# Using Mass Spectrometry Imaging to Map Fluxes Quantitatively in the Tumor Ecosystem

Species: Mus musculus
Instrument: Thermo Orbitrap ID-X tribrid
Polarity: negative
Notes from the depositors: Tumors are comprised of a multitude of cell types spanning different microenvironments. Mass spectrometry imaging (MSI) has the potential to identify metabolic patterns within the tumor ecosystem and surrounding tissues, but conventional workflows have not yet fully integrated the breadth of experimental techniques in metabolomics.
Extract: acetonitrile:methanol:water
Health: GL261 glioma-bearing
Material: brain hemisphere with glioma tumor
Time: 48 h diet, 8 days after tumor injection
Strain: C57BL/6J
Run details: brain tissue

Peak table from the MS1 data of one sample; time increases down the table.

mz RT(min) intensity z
746.812 11.67 2.4e3 -
97.041 11.67 2.1e3 -
96.985 11.67 1.5e3 -
78.967 11.67 1.5e3 -
194.906 11.70 3.3e4 -
126.905 11.70 1.3e4 -
154.947 11.70 4.9e3 -
270.813 11.70 4.8e3 -
195.906 11.70 4.2e3 -
117.929 11.70 4.1e3 -
272.883 11.70 4.1e3 -
403.832 11.70 2.7e3 -
760.902 11.70 2.6e3 -
93.009 11.70 2.5e3 -
115.040 11.70 1.5e3 -
726.797 11.70 1.5e3 -
86.975 11.73 1.6e4 -
105.936 11.73 7.7e3 -
394.872 11.73 3.6e3 -
594.794 11.73 2.9e3 -
96.009 11.73 2.5e3 -
202.079 11.73 2.1e3 -
548.853 11.73 2.0e3 -
101.061 11.73 1.7e3 -
196.926 11.73 1.7e3 -
76.969 11.76 6.9e3 -
87.009 11.76 5.5e3 -
117.019 11.76 2.7e3 -
571.828 11.76 1.9e3 -
127.015 11.76 1.8e3 -
95.980 11.83 9.2e3 -
134.047 11.83 4.8e3 -
99.020 11.83 4.2e3 -
88.040 11.86 6.9e3 -
256.906 11.86 5.4e3 -
230.914 11.86 4.7e3 -
85.029 11.86 4.4e3 -
75.009 11.86 3.6e3 -
82.030 11.86 2.0e3 -
125.900 11.89 3.7e3 -
107.934 11.89 3.6e3 -
87.003 11.89 2.4e3 -
129.056 11.89 1.9e3 -
194.906 11.93 2.2e4 -
154.947 11.93 3.8e3 -
117.929 11.93 3.5e3 -
111.020 11.93 2.1e3 -
414.859 11.96 7.8e3 -
274.916 11.96 3.8e3 -
235.954 11.96 3.0e3 -
179.056 11.96 2.9e3 -
760.904 11.96 2.6e3 -
388.877 11.96 2.0e3 -
239.140 11.96 1.6e3 -
89.024 11.99 2.3e4 -
252.934 11.99 1.8e4 -
350.914 11.99 8.4e3 -
234.920 11.99 8.1e3 -
83.025 11.99 7.1e3 -
158.950 11.99 5.0e3 -
148.040 11.99 3.6e3 -
584.938 11.99 2.4e3 -
124.040 11.99 2.1e3 -
666.857 11.99 1.6e3 -
214.933 11.99 1.5e3 -
572.812 12.02 6.6e3 -
98.025 12.02 4.6e3 -
85.030 12.02 4.5e3 -
121.041 12.02 4.4e3 -
93.009 12.02 3.3e3 -
91.040 12.02 3.0e3 -
94.001 12.02 2.0e3 -
96.985 12.02 1.9e3 -
115.040 12.02 1.9e3 -
482.844 12.02 1.6e3 -
195.906 12.06 5.1e3 -
172.958 12.06 4.6e3 -
114.934 12.06 2.7e3 -
92.022 12.09 9.1e3 -
100.986 12.09 7.9e3 -
92.025 12.09 4.0e3 -
90.028 12.09 3.7e3 -
116.072 12.09 2.4e3 -
136.040 12.09 1.5e3 -
102.056 12.12 4.2e3 -
114.936 12.12 1.6e3 -
176.961 12.15 7.6e3 -
87.009 12.15 6.5e3 -
199.170 12.15 1.7e3 -
123.902 12.19 1.4e4 -
105.936 12.19 1.0e4 -
372.890 12.19 6.7e3 -
98.025 12.19 4.9e3 -
107.934 12.19 4.7e3 -
87.003 12.19 2.8e3 -
113.036 12.19 1.9e3 -
105.044 12.19 1.8e3 -
559.855 12.19 1.6e3 -
95.025 12.19 1.5e3 -
133.014 12.22 7.6e3 -
178.051 12.22 4.5e3 -
96.970 12.22 4.2e3 -
80.965 12.22 3.1e3 -
388.868 12.22 2.6e3 -
115.076 12.22 1.5e3 -
155.002 12.22 1.5e3 -
88.040 12.25 7.5e3 -
99.020 12.25 4.2e3 -
74.025 12.25 3.0e3 -
162.982 12.25 2.6e3 -
75.962 12.28 4.3e3 -
88.988 12.28 2.6e3 -
90.971 12.32 6.9e3 -
94.990 12.32 6.1e3 -
96.977 12.32 4.6e3 -
724.832 12.32 2.4e3 -
111.009 12.32 1.7e3 -
179.056 12.35 2.6e3 -
117.019 12.35 2.4e3 -
100.040 12.35 1.6e3 -
176.961 12.41 6.9e3 -
173.496 12.41 5.1e3 -
174.964 12.41 3.6e3 -
130.087 12.41 3.4e3 -
87.004 12.41 2.3e3 -
74.994 12.41 2.1e3 -
100.986 12.45 9.6e3 -
92.022 12.45 7.8e3 -
83.025 12.45 7.1e3 -
175.960 12.45 6.9e3 -
96.960 12.45 2.5e3 -
127.897 12.45 2.4e3 -
129.019 12.45 1.6e3 -
161.045 12.45 1.5e3 -
94.980 12.48 1.8e4 -
157.123 12.48 5.5e3 -
125.900 12.48 4.9e3 -
138.935 12.48 4.9e3 -
75.009 12.48 3.7e3 -
157.087 12.54 1.5e3 -
294.179 12.58 1.7e3 -
85.029 12.61 3.7e3 -
176.961 12.64 7.5e3 -
350.914 12.64 4.6e3 -
96.960 12.64 2.8e3 -
90.971 12.67 7.5e3 -
117.019 12.67 2.5e3 -
374.879 12.71 7.0e3 -
472.858 12.71 2.2e3 -
317.860 12.71 1.5e3 -
175.960 12.74 6.6e3 -
129.056 12.74 2.1e3 -
121.029 12.77 3.4e3 -
96.970 12.77 3.2e3 -
96.009 12.77 3.1e3 -
312.913 12.77 1.8e3 -
216.925 12.80 2.0e4 -
234.936 12.80 1.6e4 -
212.913 12.80 5.2e3 -
396.861 12.80 2.7e3 -
144.975 12.87 7.8e3 -
95.980 12.87 6.5e3 -
98.025 12.87 4.8e3 -
115.040 12.87 2.0e3 -
171.139 12.87 1.8e3 -
194.906 12.90 6.4e3 -
166.957 12.90 4.8e3 -
96.970 12.90 3.3e3 -
99.926 12.90 3.1e3 -
570.848 12.93 7.8e3 -
166.054 12.93 7.3e3 -
87.009 12.93 5.9e3 -
175.960 12.93 4.7e3 -
436.841 12.93 3.7e3 -
254.929 12.93 1.8e3 -
416.854 12.93 1.8e3 -
78.958 12.97 3.3e4 -
394.885 12.97 1.8e4 -
416.867 12.97 1.3e4 -
126.905 12.97 1.0e4 -
293.176 12.97 7.5e3 -
94.993 12.97 7.0e3 -
162.960 12.97 6.4e3 -
176.961 12.97 6.1e3 -
592.830 12.97 5.5e3 -
125.900 12.97 4.5e3 -
116.035 12.97 3.0e3 -
494.844 12.97 2.8e3 -
614.813 12.97 2.8e3 -
278.887 12.97 2.7e3 -
318.880 12.97 2.0e3 -
122.025 12.97 1.5e3 -
188.939 13.00 1.2e4 -
92.022 13.00 8.0e3 -
438.849 13.00 7.2e3 -
460.831 13.00 5.0e3 -
237.125 13.00 4.9e3 -
157.123 13.00 4.6e3 -
636.795 13.00 2.7e3 -
96.009 13.00 1.8e3 -
